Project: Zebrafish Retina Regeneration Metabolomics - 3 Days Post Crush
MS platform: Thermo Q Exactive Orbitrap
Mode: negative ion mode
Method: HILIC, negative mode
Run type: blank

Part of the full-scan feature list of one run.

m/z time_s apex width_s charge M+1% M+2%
158.947 789 3.6e4 7 - - -
87.720 789 3.6e4 6 - - -
116.947 789 3.2e4 8 - - -
117.932 790 8.9e4 5 - - -
183.102 790 5.6e4 10 - - -
105.045 790 4.0e4 17 - - -
97.930 790 3.8e4 6 - - -
342.799 790 3.7e4 18 - - -
207.946 790 3.5e4 20 - - -
134.896 791 4.9e4 8 - - -
122.975 791 4.2e4 13 - - -
226.109 791 3.5e4 9 - - -
205.160 791 3.4e4 12 - - -
186.158 791 3.2e4 12 - - -
131.956 792 3.5e4 18 - - -
148.023 793 4.8e4 26 - - -
496.974 793 4.7e4 9 - - -
150.889 793 4.4e4 9 - - -
264.950 793 4.2e4 10 - - -
150.067 793 3.6e4 8 - - -
107.035 793 3.6e4 7 - - -
202.906 794 9.7e4 19 - - -
121.039 794 6.1e4 26 - - -
149.060 794 3.8e4 19 - - -
147.004 794 3.4e4 6 - - -
110.035 794 2.9e4 9 - - -
125.035 795 4.4e4 8 - - -
160.954 795 4.1e4 19 - - -
235.954 795 3.8e4 10 - - -
199.926 795 3.3e4 6 - - -
170.939 795 3.1e4 13 - - -
116.937 796 5.1e4 10 - - -
215.129 796 3.5e4 12 - - -
130.095 796 3.4e4 19 - - -
216.880 797 5.3e4 80 - - -
168.836 797 4.7e4 47 - - -
161.935 797 4.4e4 8 - - -
148.095 797 3.9e4 18 - - -
192.078 797 3.6e4 9 - - -
113.925 798 3.4e4 9 - - -
